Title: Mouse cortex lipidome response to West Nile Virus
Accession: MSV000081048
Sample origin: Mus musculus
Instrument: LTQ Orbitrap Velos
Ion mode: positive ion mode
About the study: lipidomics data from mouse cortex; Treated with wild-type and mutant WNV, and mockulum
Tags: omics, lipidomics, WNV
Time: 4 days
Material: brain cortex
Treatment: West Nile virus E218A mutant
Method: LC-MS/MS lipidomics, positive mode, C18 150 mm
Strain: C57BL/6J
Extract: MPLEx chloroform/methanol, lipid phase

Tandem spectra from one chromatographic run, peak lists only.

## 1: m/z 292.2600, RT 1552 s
[96.024, 17];
[108.999, 44];
[111.139, 75];
[137.024, 39];
[143.112, 19];
[147.097, 23];
[151.108, 65];
[152.079, 27];
[176.175, 36];
[206.099, 62];
[216.099, 61];
[222.135, 84];
[236.241, 80];
[239.139, 23];
[246.223, 123];
[248.228, 27];
[258.012, 68];
[274.252, 447];
[275.136, 999]

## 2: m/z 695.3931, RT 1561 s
[116.906, 21];
[117.091, 30];
[122.849, 22];
[133.084, 29];
[184.073, 58];
[187.113, 21];
[224.040, 22];
[263.950, 23];
[284.164, 24];
[288.954, 21];
[313.265, 21];
[314.054, 21];
[352.047, 22];
[353.187, 161];
[490.153, 26];
[506.341, 29];
[525.217, 46];
[581.277, 433];
[596.428, 25];
[637.340, 999];
[653.691, 25];
[695.394, 100]

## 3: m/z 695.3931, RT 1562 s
[281.992, 10];
[353.191, 15];
[417.296, 18];
[438.075, 16];
[443.697, 16];
[506.351, 29];
[545.556, 15];
[549.115, 11];
[551.638, 11];
[557.469, 10];
[596.629, 18];
[597.601, 23];
[635.374, 16];
[637.342, 999];
[638.133, 31];
[676.675, 34];
[677.488, 20];
[678.428, 11]

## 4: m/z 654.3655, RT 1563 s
[234.086, 244];
[284.948, 232];
[368.208, 245];
[376.306, 294];
[458.303, 225];
[469.413, 358];
[505.399, 218];
[510.240, 365];
[513.390, 245];
[515.480, 150];
[523.456, 180];
[539.068, 154];
[556.537, 618];
[567.495, 297];
[569.190, 319];
[574.317, 203];
[592.487, 472];
[593.374, 999];
[596.277, 567];
[632.716, 209];
[636.618, 626];
[637.430, 272]

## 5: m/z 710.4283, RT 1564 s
[143.945, 36];
[164.919, 41];
[165.031, 252];
[200.211, 37];
[239.082, 60];
[241.062, 111];
[264.270, 51];
[271.174, 43];
[278.953, 41];
[297.123, 189];
[327.282, 34];
[331.283, 41];
[344.026, 39];
[353.187, 999];
[482.438, 48];
[506.588, 44];
[525.215, 321];
[576.982, 37];
[581.276, 889];
[586.843, 36];
[637.340, 488];
[670.015, 52]

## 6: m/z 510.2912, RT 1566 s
[124.937, 10];
[167.979, 472];
[185.989, 11];
[449.239, 999];
[467.249, 42];
[510.291, 625]

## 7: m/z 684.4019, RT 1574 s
[341.087, 24];
[355.027, 20];
[429.060, 203];
[543.409, 154];
[628.309, 36];
[638.343, 122];
[639.385, 999];
[640.205, 16];
[666.400, 23]

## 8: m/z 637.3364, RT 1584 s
[147.117, 23];
[165.031, 164];
[189.163, 10];
[229.098, 27];
[239.084, 13];
[241.062, 74];
[295.145, 11];
[297.125, 129];
[337.023, 54];
[353.187, 999];
[393.086, 168];
[449.149, 11];
[469.114, 32];
[525.168, 194];
[525.231, 138];
[581.218, 360];
[581.294, 604];
[581.468, 10]

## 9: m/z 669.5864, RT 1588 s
[256.208, 146];
[279.228, 116];
[280.278, 180];
[298.283, 421];
[312.371, 88];
[340.042, 83];
[354.422, 134];
[463.390, 98];
[474.864, 148];
[528.637, 92];
[533.440, 113];
[534.157, 95];
[571.526, 174];
[584.548, 110];
[609.892, 93];
[610.845, 121];
[611.620, 394];
[613.251, 999];
[614.488, 110];
[626.435, 87];
[651.345, 245];
[652.408, 309]

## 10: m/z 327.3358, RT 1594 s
[109.118, 147];
[132.915, 64];
[135.020, 77];
[175.018, 101];
[197.108, 94];
[200.071, 66];
[207.106, 83];
[210.169, 80];
[211.233, 203];
[215.208, 86];
[227.255, 120];
[243.230, 99];
[250.930, 999];
[253.212, 142];
[255.286, 161];
[267.167, 172];
[269.224, 73];
[280.153, 54];
[281.341, 615];
[292.266, 99];
[309.194, 410];
[310.149, 244]

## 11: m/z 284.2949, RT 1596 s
[112.119, 20];
[114.138, 17];
[127.975, 20];
[129.114, 19];
[137.027, 25];
[143.092, 18];
[152.128, 26];
[156.114, 22];
[157.138, 22];
[164.160, 21];
[171.115, 22];
[185.176, 34];
[199.130, 23];
[200.077, 25];
[227.282, 21];
[228.201, 26];
[247.171, 70];
[248.199, 273];
[249.212, 483];
[265.280, 17];
[266.230, 548];
[267.190, 999]

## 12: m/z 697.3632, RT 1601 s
[120.859, 28];
[120.966, 143];
[225.234, 29];
[313.273, 33];
[340.005, 48];
[403.365, 28];
[404.386, 29];
[406.025, 28];
[433.914, 29];
[473.706, 27];
[528.243, 38];
[537.017, 30];
[577.517, 449];
[599.500, 520];
[637.304, 999];
[638.303, 81];
[652.366, 65];
[658.950, 35]

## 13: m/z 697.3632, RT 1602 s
[306.125, 24];
[311.312, 23];
[323.260, 22];
[327.298, 43];
[365.192, 21];
[393.260, 61];
[459.248, 22];
[512.558, 30];
[556.625, 52];
[570.789, 21];
[577.611, 148];
[599.553, 999];
[609.823, 27];
[612.157, 23];
[637.358, 599];
[638.415, 101];
[639.511, 75];
[652.535, 84];
[654.516, 68];
[665.429, 28];
[679.337, 174];
[680.624, 121]

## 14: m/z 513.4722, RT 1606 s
[213.031, 63];
[230.126, 999];
[369.294, 60];
[377.204, 674];
[393.418, 65];
[425.242, 137];
[431.330, 64];
[437.444, 98];
[441.376, 92];
[449.477, 74];
[450.428, 202];
[455.255, 321];
[457.265, 103];
[459.475, 63];
[468.368, 204];
[469.210, 103];
[474.976, 65];
[479.442, 90];
[481.350, 151];
[495.333, 508];
[496.415, 382];
[504.927, 92]

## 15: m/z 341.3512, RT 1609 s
[109.102, 158];
[125.144, 173];
[139.033, 134];
[187.028, 231];
[195.228, 187];
[213.193, 211];
[215.018, 175];
[239.275, 141];
[255.294, 168];
[256.100, 194];
[257.230, 359];
[267.187, 999];
[269.276, 196];
[281.109, 601];
[288.254, 217];
[295.227, 175];
[296.265, 289];
[299.254, 439];
[300.289, 146];
[323.159, 956];
[324.357, 433];
[333.074, 227]

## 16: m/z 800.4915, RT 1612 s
[221.168, 94];
[358.682, 62];
[473.513, 52];
[497.307, 73];
[515.352, 48];
[562.459, 757];
[615.502, 69];
[630.222, 96];
[659.635, 297];
[677.581, 157];
[702.805, 69];
[713.599, 126];
[715.311, 66];
[741.359, 187];
[757.612, 206];
[761.983, 53];
[764.585, 71];
[768.873, 78];
[770.653, 66];
[782.542, 999];
[783.427, 188];
[788.719, 58]

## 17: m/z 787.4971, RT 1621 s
[110.060, 233];
[128.954, 62];
[184.073, 148];
[204.057, 179];
[205.061, 101];
[219.174, 59];
[221.083, 999];
[222.087, 395];
[282.072, 72];
[287.095, 61];
[288.095, 52];
[305.104, 80];
[306.107, 83];
[311.294, 168];
[312.296, 95];
[341.304, 289];
[342.308, 226];
[548.327, 44];
[549.335, 112];
[628.391, 97];
[646.405, 295];
[726.371, 408]

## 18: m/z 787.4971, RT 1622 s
[169.052, 33];
[221.118, 80];
[222.144, 56];
[239.119, 56];
[311.261, 36];
[312.343, 30];
[462.879, 21];
[483.285, 25];
[518.151, 19];
[521.228, 25];
[524.367, 21];
[548.442, 169];
[549.374, 408];
[550.484, 23];
[645.447, 18];
[646.510, 39];
[689.605, 18];
[700.306, 18];
[731.570, 17];
[744.424, 156];
[769.441, 999];
[770.611, 194]

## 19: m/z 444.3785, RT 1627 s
[122.103, 90];
[179.200, 88];
[199.072, 111];
[212.136, 171];
[252.241, 93];
[261.159, 123];
[285.183, 224];
[300.271, 93];
[305.202, 182];
[311.296, 442];
[328.140, 111];
[359.179, 486];
[367.419, 88];
[374.280, 87];
[381.274, 546];
[386.199, 246];
[387.044, 87];
[388.784, 161];
[408.288, 111];
[426.393, 912];
[427.254, 999];
[428.312, 305]

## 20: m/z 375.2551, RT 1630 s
[170.120, 145];
[204.046, 11];
[206.007, 337];
[236.232, 53];
[292.167, 524];
[358.184, 999];
[359.093, 24]

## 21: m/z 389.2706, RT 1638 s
[170.023, 98];
[184.166, 41];
[186.142, 34];
[204.053, 22];
[206.020, 232];
[250.256, 42];
[306.163, 537];
[371.290, 14];
[372.213, 999];
[373.080, 22];
[389.276, 485]

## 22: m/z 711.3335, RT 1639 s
[233.146, 321];
[269.106, 291];
[312.720, 362];
[359.310, 269];
[387.329, 262];
[487.339, 242];
[521.557, 244];
[591.764, 648];
[598.101, 334];
[612.580, 487];
[613.619, 999];
[623.662, 553];
[624.555, 581];
[637.959, 601];
[651.528, 541];
[652.425, 320];
[653.481, 702];
[668.382, 379];
[678.924, 395];
[692.553, 784];
[693.558, 954];
[694.503, 242]

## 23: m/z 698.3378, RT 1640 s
[106.891, 16];
[138.895, 15];
[218.116, 21];
[244.288, 16];
[329.097, 50];
[330.099, 45];
[409.063, 44];
[410.065, 41];
[457.143, 20];
[486.093, 18];
[524.297, 20];
[527.459, 20];
[541.155, 113];
[542.159, 308];
[578.525, 32];
[579.526, 59];
[597.218, 222];
[598.221, 999];
[600.495, 31];
[638.376, 27];
[653.278, 34];
[654.284, 830]

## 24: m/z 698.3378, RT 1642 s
[220.961, 11];
[493.159, 17];
[558.468, 25];
[578.448, 24];
[598.264, 48];
[600.643, 172];
[601.569, 114];
[609.374, 18];
[612.231, 10];
[614.250, 21];
[638.587, 19];
[639.380, 24];
[640.396, 13];
[653.375, 43];
[654.275, 999];
[655.207, 28];
[656.415, 37];
[681.484, 44];
[682.299, 10]

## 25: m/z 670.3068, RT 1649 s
[228.247, 218];
[299.328, 134];
[344.199, 123];
[355.372, 342];
[367.847, 128];
[382.299, 132];
[527.485, 97];
[536.409, 138];
[539.761, 218];
[551.375, 457];
[560.783, 141];
[573.593, 999];
[585.908, 208];
[587.162, 96];
[612.632, 480];
[615.253, 169];
[625.619, 211];
[628.837, 245];
[652.386, 181];
[653.310, 292];
[654.312, 404];
[662.632, 155]

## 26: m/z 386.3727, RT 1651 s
[95.972, 799];
[272.995, 939];
[278.695, 739];
[297.745, 898];
[348.259, 999];
[369.815, 842]

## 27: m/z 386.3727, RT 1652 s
[108.929, 84];
[162.984, 72];
[203.183, 79];
[217.191, 86];
[241.221, 177];
[242.223, 133];
[256.073, 93];
[267.242, 93];
[274.255, 451];
[283.274, 354];
[301.071, 127];
[304.697, 260];
[323.359, 256];
[325.331, 370];
[326.171, 185];
[327.258, 204];
[328.250, 78];
[330.274, 280];
[341.252, 984];
[358.366, 78];
[368.394, 999];
[369.303, 826]

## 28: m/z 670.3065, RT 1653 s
[281.204, 134];
[298.278, 145];
[311.242, 74];
[314.342, 89];
[354.238, 138];
[432.283, 85];
[465.309, 185];
[471.371, 104];
[480.174, 81];
[499.327, 84];
[527.283, 114];
[566.772, 106];
[571.619, 263];
[572.477, 143];
[584.828, 134];
[610.428, 102];
[611.656, 452];
[613.250, 232];
[614.373, 999];
[623.914, 97];
[652.726, 345];
[653.406, 400]

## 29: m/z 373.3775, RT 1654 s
[95.086, 79];
[111.043, 166];
[128.953, 191];
[169.084, 71];
[187.096, 236];
[260.113, 67];
[357.136, 999];
[371.273, 123]

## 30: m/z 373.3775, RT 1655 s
[153.061, 96];
[162.982, 119];
[187.107, 354];
[203.072, 94];
[222.955, 146];
[227.277, 234];
[233.177, 96];
[273.268, 146];
[277.303, 143];
[289.312, 93];
[297.247, 104];
[299.165, 216];
[302.996, 123];
[310.188, 163];
[313.213, 133];
[314.270, 107];
[315.114, 316];
[328.115, 211];
[330.282, 97];
[355.281, 621];
[356.127, 93];
[357.130, 999]

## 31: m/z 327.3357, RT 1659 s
[175.012, 36];
[251.076, 99];
[267.325, 46];
[268.338, 26];
[293.154, 23];
[300.354, 11];
[309.196, 33];
[311.334, 999]

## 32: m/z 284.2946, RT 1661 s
[114.102, 26];
[125.095, 22];
[128.062, 21];
[129.126, 32];
[136.128, 27];
[149.106, 31];
[150.145, 44];
[152.193, 25];
[157.077, 34];
[171.193, 28];
[172.170, 28];
[185.133, 44];
[199.248, 48];
[213.271, 45];
[227.207, 39];
[239.227, 25];
[241.985, 22];
[248.241, 511];
[249.217, 344];
[265.264, 43];
[266.265, 999];
[267.326, 729]

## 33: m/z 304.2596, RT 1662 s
[113.134, 65];
[131.909, 78];
[167.110, 65];
[187.971, 66];
[195.013, 67];
[203.181, 61];
[304.260, 999]

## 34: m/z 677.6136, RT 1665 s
[297.005, 224];
[335.151, 157];
[349.342, 186];
[373.215, 251];
[408.183, 221];
[490.395, 183];
[491.320, 152];
[534.472, 178];
[536.578, 233];
[540.928, 137];
[554.732, 167];
[579.303, 135];
[590.291, 212];
[592.203, 533];
[603.519, 210];
[619.911, 211];
[621.408, 209];
[632.719, 253];
[634.360, 197];
[659.713, 999];
[666.252, 192];
[676.077, 197]

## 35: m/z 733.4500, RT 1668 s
[174.087, 119];
[184.023, 262];
[387.851, 141];
[482.011, 131];
[492.034, 148];
[545.419, 119];
[588.205, 244];
[597.556, 155];
[614.744, 134];
[634.860, 129];
[635.588, 123];
[648.364, 209];
[651.467, 152];
[670.494, 748];
[672.500, 190];
[690.237, 317];
[698.591, 176];
[701.419, 167];
[710.791, 124];
[714.829, 148];
[715.561, 999];
[716.447, 827]

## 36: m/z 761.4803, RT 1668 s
[124.999, 24];
[135.080, 97];
[149.095, 58];
[151.075, 324];
[163.147, 22];
[165.090, 17];
[179.144, 17];
[184.073, 851];
[185.076, 106];
[189.127, 24];
[191.143, 999];
[207.137, 300];
[219.176, 23];
[452.215, 21];
[508.277, 14];
[555.266, 16];
[667.663, 11]

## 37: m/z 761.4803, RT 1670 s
[184.043, 71];
[207.084, 64];
[219.115, 53];
[410.174, 59];
[508.288, 21];
[547.506, 25];
[548.218, 75];
[576.397, 10];
[604.301, 53];
[632.505, 12];
[642.439, 38];
[660.378, 120];
[688.411, 17];
[697.794, 39];
[698.458, 722];
[699.423, 16];
[716.452, 999];
[717.125, 12];
[742.978, 10];
[743.689, 25];
[744.529, 13]

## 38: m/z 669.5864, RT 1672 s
[215.256, 41];
[263.218, 44];
[295.281, 68];
[298.260, 139];
[306.110, 40];
[327.246, 34];
[340.163, 63];
[354.427, 83];
[386.832, 36];
[393.305, 65];
[455.401, 35];
[469.537, 99];
[528.534, 42];
[539.477, 39];
[571.616, 121];
[597.861, 38];
[609.315, 40];
[611.659, 217];
[613.353, 999];
[614.361, 113];
[651.584, 159];
[652.327, 63]

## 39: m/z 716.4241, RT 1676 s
[151.095, 61];
[165.095, 40];
[191.100, 127];
[207.035, 639];
[285.064, 68];
[341.208, 27];
[410.117, 999];
[452.279, 34];
[508.339, 109];
[510.570, 40];
[531.500, 42];
[546.933, 41];
[548.206, 608];
[561.284, 31];
[604.263, 213];
[649.918, 48];
[657.370, 40];
[658.509, 31];
[660.396, 465];
[671.209, 31];
[698.188, 78];
[699.294, 61]

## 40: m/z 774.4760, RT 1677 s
[184.007, 78];
[417.410, 59];
[423.330, 83];
[462.393, 56];
[490.312, 52];
[513.092, 85];
[568.263, 56];
[600.450, 101];
[631.630, 129];
[645.522, 71];
[651.713, 125];
[674.574, 198];
[675.318, 90];
[676.798, 371];
[688.995, 54];
[711.729, 263];
[715.455, 62];
[730.909, 175];
[731.524, 82];
[738.549, 71];
[756.495, 999];
[767.890, 71]

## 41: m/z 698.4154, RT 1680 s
[191.106, 42];
[311.336, 60];
[318.117, 12];
[452.245, 141];
[506.334, 21];
[508.310, 318];
[557.501, 32];
[578.602, 20];
[586.422, 91];
[599.849, 90];
[600.640, 247];
[613.164, 22];
[616.282, 14];
[642.346, 999];
[643.356, 14];
[653.313, 309];
[654.279, 24];
[663.502, 13];
[680.316, 52];
[681.555, 233];
[686.356, 30];
[688.941, 18]

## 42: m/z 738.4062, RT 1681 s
[135.080, 8];
[184.073, 12];
[191.142, 38];
[213.124, 220];
[214.127, 6];
[340.124, 6];
[530.261, 16];
[532.276, 9];
[548.272, 326];
[549.272, 23];
[720.400, 6];
[738.406, 999]

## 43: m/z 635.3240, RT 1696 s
[107.049, 42];
[159.080, 84];
[163.111, 849];
[173.096, 50];
[189.030, 61];
[193.042, 40];
[213.164, 47];
[215.142, 176];
[219.174, 999];
[223.051, 257];
[241.195, 91];
[271.205, 257];
[279.114, 350];
[297.124, 96];
[305.033, 94];
[335.176, 74];
[361.095, 322];
[411.075, 107];
[467.137, 630];
[523.199, 396];
[579.262, 80];
[635.316, 36]

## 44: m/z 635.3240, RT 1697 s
[158.947, 11];
[219.148, 81];
[241.187, 121];
[271.228, 42];
[335.178, 21];
[353.349, 22];
[417.263, 10];
[467.216, 53];
[523.280, 240];
[579.237, 999];
[579.944, 38];
[591.475, 12];
[617.371, 35]

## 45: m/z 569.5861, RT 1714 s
[181.940, 35];
[284.295, 370];
[285.297, 999];
[286.301, 445];
[429.241, 35];
[440.166, 31]

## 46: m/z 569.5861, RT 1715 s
[284.258, 536];
[285.253, 999];
[286.263, 498]

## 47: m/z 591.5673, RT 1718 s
[306.134, 163];
[307.350, 514];
[308.361, 277];
[401.043, 63];
[424.446, 76];
[428.418, 90];
[433.409, 81];
[449.315, 68];
[455.893, 88];
[465.469, 73];
[493.852, 58];
[503.513, 66];
[505.460, 136];
[506.253, 69];
[506.888, 58];
[517.864, 79];
[535.392, 69];
[556.487, 72];
[559.942, 75];
[561.064, 65];
[573.513, 999];
[574.476, 531]

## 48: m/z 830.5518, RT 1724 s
[184.004, 156];
[362.236, 49];
[478.460, 14];
[496.350, 155];
[518.429, 11];
[592.517, 12];
[620.476, 13];
[629.578, 22];
[634.477, 42];
[645.613, 11];
[650.503, 20];
[671.569, 12];
[689.576, 28];
[743.552, 13];
[770.582, 11];
[771.484, 41];
[794.612, 119];
[812.598, 999];
[813.563, 17]

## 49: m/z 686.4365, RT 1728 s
[209.057, 34];
[232.014, 40];
[341.282, 96];
[344.944, 31];
[378.930, 38];
[402.269, 114];
[403.341, 204];
[413.013, 30];
[428.967, 42];
[500.534, 45];
[531.310, 43];
[545.509, 999];
[588.553, 137];
[601.078, 196];
[601.817, 51];
[623.640, 440];
[624.785, 60];
[626.577, 198];
[641.896, 39];
[643.504, 107];
[667.658, 62];
[668.692, 162]

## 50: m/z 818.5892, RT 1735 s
[184.037, 108];
[427.258, 38];
[506.462, 53];
[524.398, 27];
[550.404, 27];
[552.348, 65];
[584.295, 28];
[633.677, 186];
[648.534, 33];
[660.722, 34];
[677.625, 237];
[680.471, 30];
[695.568, 133];
[731.411, 147];
[758.866, 32];
[759.692, 29];
[760.667, 32];
[775.504, 185];
[782.496, 104];
[786.503, 69];
[800.536, 999];
[801.427, 59]

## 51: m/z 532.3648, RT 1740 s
[106.879, 48];
[110.060, 70];
[128.954, 108];
[129.835, 47];
[131.919, 42];
[147.818, 43];
[163.015, 45];
[207.998, 44];
[319.107, 63];
[369.336, 132];
[375.171, 999];
[431.233, 617];
[431.491, 51];
[471.283, 226];
[481.256, 41];
[487.297, 136];
[489.294, 939]

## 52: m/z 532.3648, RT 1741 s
[273.094, 32];
[312.140, 34];
[371.344, 39];
[387.223, 68];
[391.262, 65];
[417.222, 49];
[431.231, 338];
[444.465, 52];
[454.374, 43];
[457.224, 32];
[468.435, 34];
[469.460, 37];
[471.266, 546];
[472.359, 31];
[474.352, 94];
[483.827, 30];
[487.272, 999];
[489.323, 404];
[490.060, 90];
[496.415, 35];
[514.518, 311];
[515.520, 139]

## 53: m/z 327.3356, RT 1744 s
[99.058, 40];
[127.129, 48];
[130.991, 29];
[174.963, 179];
[177.182, 48];
[181.104, 33];
[207.116, 44];
[211.138, 89];
[221.213, 57];
[225.167, 107];
[229.192, 36];
[239.028, 33];
[241.063, 33];
[251.057, 999];
[253.133, 82];
[263.106, 38];
[269.153, 51];
[271.137, 40];
[281.302, 180];
[284.312, 63];
[285.147, 145];
[309.152, 206]

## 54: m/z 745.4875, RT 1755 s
[191.066, 501];
[269.212, 34];
[325.240, 45];
[410.270, 234];
[452.300, 27];
[508.283, 72];
[531.150, 18];
[532.207, 186];
[554.234, 243];
[555.230, 330];
[556.548, 19];
[588.290, 276];
[644.353, 829];
[646.511, 47];
[647.632, 80];
[660.239, 18];
[684.590, 18];
[700.354, 999];
[701.418, 22];
[726.692, 33];
[727.433, 35];
[728.515, 25]

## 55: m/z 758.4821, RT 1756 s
[133.085, 278];
[140.020, 58];
[149.045, 181];
[171.124, 66];
[184.073, 999];
[221.084, 126];
[225.046, 119];
[227.200, 650];
[239.094, 101];
[255.231, 743];
[281.051, 259];
[299.061, 301];
[339.288, 69];
[341.016, 127];
[341.298, 90];
[355.067, 151];
[359.030, 255];
[415.034, 163];
[418.845, 67];
[421.493, 64];
[511.818, 53];
[735.982, 70]

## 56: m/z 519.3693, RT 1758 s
[306.124, 146];
[362.187, 999];
[418.249, 343];
[474.310, 36]

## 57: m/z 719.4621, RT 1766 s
[192.166, 31];
[410.044, 22];
[411.351, 21];
[412.150, 23];
[427.121, 19];
[463.332, 49];
[500.289, 24];
[534.446, 41];
[576.603, 26];
[578.620, 17];
[590.300, 40];
[621.596, 182];
[631.405, 24];
[634.400, 34];
[644.196, 30];
[645.243, 28];
[646.436, 181];
[661.812, 23];
[663.339, 22];
[701.535, 207];
[702.450, 999];
[703.251, 26]

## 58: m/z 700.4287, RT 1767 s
[191.116, 319];
[221.209, 83];
[264.077, 88];
[370.160, 56];
[410.150, 215];
[420.368, 53];
[482.231, 999];
[483.289, 55];
[531.438, 46];
[532.280, 159];
[555.520, 46];
[568.700, 41];
[580.322, 121];
[588.124, 247];
[601.801, 55];
[602.557, 67];
[606.492, 46];
[644.438, 677];
[655.871, 85];
[664.212, 64];
[665.294, 175];
[682.576, 167]

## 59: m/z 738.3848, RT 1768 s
[227.227, 51];
[465.331, 71];
[505.855, 65];
[548.340, 999];
[553.781, 61];
[597.598, 86];
[617.951, 49];
[619.182, 49];
[639.545, 112];
[653.808, 42];
[677.417, 47];
[679.745, 97];
[680.487, 61];
[682.366, 90];
[694.239, 254];
[694.883, 109];
[695.507, 269];
[701.693, 61];
[719.654, 133];
[720.553, 145];
[721.325, 45];
[729.228, 142]

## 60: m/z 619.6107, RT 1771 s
[183.182, 146];
[184.137, 963];
[306.347, 147];
[307.280, 146];
[310.345, 999];
[311.306, 153];
[344.933, 228];
[374.288, 225];
[385.375, 210];
[443.325, 356];
[483.211, 141];
[505.476, 318];
[521.360, 211];
[534.200, 173];
[536.196, 200];
[557.462, 179];
[559.384, 591];
[561.382, 284];
[563.157, 263];
[574.939, 694];
[584.824, 230];
[601.411, 942]
